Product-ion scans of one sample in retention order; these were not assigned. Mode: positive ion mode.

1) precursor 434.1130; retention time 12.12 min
392.1019 100
393.1042 24
376.0718 17
266.9802 13
374.0905 13
350.0902 12
141.9822 11
394.0988 10
292.9849 10
224.9682 6

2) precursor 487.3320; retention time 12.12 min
487.3338 100
443.3401 64
444.3428 19
469.2910 3
187.1214 3
105.0754 3
447.3040 2
469.3256 2
445.3457 2
107.0885 2

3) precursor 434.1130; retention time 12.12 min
392.1024 100
350.0935 15
393.1032 14
376.0722 12
374.0921 12
394.1023 12
266.9795 10
292.9803 9
141.9820 9
224.9664 6

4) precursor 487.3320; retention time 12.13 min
487.3273 100
443.3375 75
444.3400 16
445.3458 3
293.1952 2

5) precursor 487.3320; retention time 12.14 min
487.3308 100
443.3399 67
444.3442 20
445.3503 4
293.1965 2

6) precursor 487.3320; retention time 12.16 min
487.3311 100
443.3392 67
444.3449 16
293.1919 2
445.3454 2
425.3229 2

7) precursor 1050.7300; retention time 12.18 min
227.1837 100
384.2825 97
366.2735 91
199.1873 69
342.2108 63
441.2816 63
497.3706 54
86.1006 54
328.1964 49
201.1290 43

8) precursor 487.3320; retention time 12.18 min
487.3312 100
443.3415 52
444.3458 14
293.1957 4
448.1721 3
416.8175 2
291.0037 2
445.3827 2
362.2659 2
444.6556 1

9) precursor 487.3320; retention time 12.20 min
487.3336 100
443.3385 85
444.3463 21
448.1671 15
445.3595 6
107.0929 5
130.0697 4
406.1382 4
430.1575 3
386.1647 3

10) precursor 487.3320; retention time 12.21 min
487.3316 100
443.3398 42
444.3495 17
448.1808 11
102.0541 9
105.0768 8
145.1083 8
141.9858 8
143.0956 7
362.0653 5

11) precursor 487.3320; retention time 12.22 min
487.3297 100
443.3433 78
448.1690 32
444.3413 24
121.0671 16
406.1643 10
445.3440 7
93.0752 7
263.1081 7
449.1598 7

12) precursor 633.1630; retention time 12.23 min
633.1628 100
633.5159 2

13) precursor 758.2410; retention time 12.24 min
281.0592 100
341.0265 44
147.0708 28
221.0919 23
326.9755 23
149.0507 19
282.0601 17
207.0392 14
267.0081 10
342.0268 9

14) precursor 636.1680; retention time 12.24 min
636.1656 100
95.0880 6
109.1066 4
495.4514 4
81.0740 2
561.3039 2
284.3069 2
355.0872 2
470.0826 2
451.2989 1

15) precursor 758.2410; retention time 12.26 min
281.0595 100
341.0268 46
147.0703 29
221.0911 26
326.9755 22
282.0603 18
149.0500 16
207.0390 14
342.0276 11
267.0071 10

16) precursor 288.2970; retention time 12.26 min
88.0809 100
106.0908 50
270.2794 34
71.0877 29
70.0703 27
85.1087 15
102.0976 11
71.0707 10
67.0613 9
248.9949 9

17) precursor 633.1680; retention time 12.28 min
633.1625 100
495.4393 4
244.2720 4
437.2814 3
616.1437 3
192.1246 2
95.0900 2
577.2855 2
215.1508 1
125.0605 1

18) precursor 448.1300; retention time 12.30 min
406.1169 100
407.1196 22
390.0895 13
364.1053 12
141.9825 10
408.1151 10
388.1069 9
266.9799 9
292.9818 8
305.9915 7

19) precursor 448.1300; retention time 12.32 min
406.1173 100
407.1220 19
292.9830 10
390.0867 10
388.1066 10
364.1063 10
408.1190 10
266.9795 9
141.9821 8
305.9921 5

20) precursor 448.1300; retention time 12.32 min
406.1171 100
407.1204 18
390.0864 13
388.1070 12
364.1059 12
408.1147 11
266.9802 9
141.9843 8
306.9962 6
292.9829 6

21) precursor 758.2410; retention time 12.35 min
281.0592 100
341.0266 48
147.0707 31
221.0917 29
326.9753 26
149.0504 24
282.0602 20
207.0390 14
267.0071 12
342.0276 10

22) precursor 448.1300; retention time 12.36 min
406.1170 100
390.0866 17
407.1212 17
364.1056 14
408.1150 10
266.9796 10
388.1069 10
292.9816 9
306.9987 6
141.9832 6

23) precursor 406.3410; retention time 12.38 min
141.9849 100
91.0574 50
364.0982 43
266.9818 36
264.9924 28
97.1009 25
142.0661 24
143.9782 24
67.0590 23
147.0320 18

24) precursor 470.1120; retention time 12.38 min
470.1138 100
116.0574 39
172.1225 31
109.1072 17
226.2554 15
336.8786 12
307.2515 11
137.0994 9
207.1047 8
341.3601 7

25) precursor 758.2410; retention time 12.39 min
281.0590 100
341.0264 48
147.0705 31
221.0902 28
326.9751 25
149.0504 23
282.0597 20
207.0383 16
342.0264 12
267.0071 12

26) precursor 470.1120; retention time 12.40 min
470.1128 100
116.0575 25
172.1235 19
451.4677 17
200.1103 12
67.0540 11
107.0972 6
172.1122 6
59.9964 5
357.2281 5

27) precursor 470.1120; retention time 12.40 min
470.1147 100
116.0623 22
172.1254 18
181.1216 8
431.3675 6
116.0546 6
95.0881 5
209.1761 5
288.8950 5
67.0615 5

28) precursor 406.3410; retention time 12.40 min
141.9809 100
267.9816 96
309.9803 51
105.0421 49
247.1745 44
121.1037 36
364.1125 34
224.9707 33
95.0888 30
93.0746 30

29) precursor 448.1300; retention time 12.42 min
406.1184 100
407.1199 17
390.0887 13
364.1053 12
408.1153 10
388.1068 9
266.9786 8
141.9833 7
292.9821 7
320.0087 6

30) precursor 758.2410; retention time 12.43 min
281.0594 100
341.0272 50
147.0704 34
221.0917 33
326.9751 28
149.0502 22
282.0599 20
207.0388 18
342.0270 13
267.0074 13
